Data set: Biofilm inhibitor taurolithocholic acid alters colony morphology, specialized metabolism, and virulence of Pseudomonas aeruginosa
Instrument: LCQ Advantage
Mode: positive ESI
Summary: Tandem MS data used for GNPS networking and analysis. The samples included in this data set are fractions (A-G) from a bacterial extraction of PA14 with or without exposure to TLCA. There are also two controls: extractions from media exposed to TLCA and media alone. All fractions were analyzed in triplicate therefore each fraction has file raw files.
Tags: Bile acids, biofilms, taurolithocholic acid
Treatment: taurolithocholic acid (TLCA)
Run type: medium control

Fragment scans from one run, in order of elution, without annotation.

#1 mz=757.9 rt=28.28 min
above 50% of base peak	298.4,502.6
20-50%	358.4,428.7
5-20%	266.8,280.9,296.7,312.4,356.8,357.6

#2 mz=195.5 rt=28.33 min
above 50% of base peak	176.7,195.6
20-50%	132.6,134.7,136.7,148.6,163.5,175.7,180.5
5-20%	152.7

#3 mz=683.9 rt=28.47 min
above 50% of base peak	428.7
20-50%	358.2
5-20%	238.4,258.5,284.6,298.7,354.6,357.1,683.7
below 5%	446.3

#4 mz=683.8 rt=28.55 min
above 50% of base peak	428.8
20-50%	358.4
5-20%	298.4,683.5
below 5%	284.7,372.2,386.6,426.6,459.3,460.4

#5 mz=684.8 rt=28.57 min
above 50% of base peak	428.8
20-50%	429.8
5-20%	354.7,358.4,359.5,372.5
below 5%	284.6,460.4,461.5,684.8

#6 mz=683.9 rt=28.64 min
above 50% of base peak	428.7
5-20%	354.5,358.4,444.8,460.4
below 5%	268.5,298.4,325.1,342.4,372.5

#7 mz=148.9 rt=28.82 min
above 50% of base peak	148.8
below 5%	56.4,104.9,106.5,113.3,121.1,122.0,130.7,147.1

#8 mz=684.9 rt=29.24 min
above 50% of base peak	428.8,429.8
20-50%	358.4
5-20%	354.8,355.9,359.4,650.4
below 5%	298.6,357.5,684.9

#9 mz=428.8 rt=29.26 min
above 50% of base peak	358.4
20-50%	428.9
5-20%	340.7,356.4,357.8,372.5
below 5%	297.1,361.9,410.9,412.7

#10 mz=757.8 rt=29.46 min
above 50% of base peak	298.4,502.6
20-50%	358.5,428.7
5-20%	266.8,280.9,312.4,357.8,414.7,534.2

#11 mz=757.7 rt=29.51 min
above 50% of base peak	298.4,502.6
20-50%	280.8,358.5,428.7
5-20%	265.0,266.7,282.4,344.5,414.7

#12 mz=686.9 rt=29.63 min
above 50% of base peak	428.8,430.7
20-50%	429.8,431.7
5-20%	356.8,358.2,359.1,360.6,446.6,668.5

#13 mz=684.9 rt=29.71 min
above 50% of base peak	428.7
20-50%	358.4,429.7
5-20%	354.8,359.5
below 5%	298.5,355.7,386.3,460.7,684.8

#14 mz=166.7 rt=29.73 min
above 50% of base peak	148.8,166.8
5-20%	92.9,104.7,138.8
below 5%	106.9,120.6,123.7,134.4,162.9

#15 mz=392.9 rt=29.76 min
above 50% of base peak	148.9,149.9,279.7
20-50%	166.6,167.7,260.4,261.4,278.7
5-20%	150.9,280.6

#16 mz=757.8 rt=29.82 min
above 50% of base peak	298.4,428.7,502.6
20-50%	358.4
5-20%	238.2,266.8,281.0,282.5,354.5,414.6

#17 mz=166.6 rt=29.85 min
above 50% of base peak	148.7,166.8
5-20%	70.4,137.7
below 5%	84.1,104.9,106.8,120.7,134.4,138.7

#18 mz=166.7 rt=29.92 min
above 50% of base peak	148.7,166.9
5-20%	120.7,138.7,149.5,150.2
below 5%	96.4,104.5,106.8,137.5
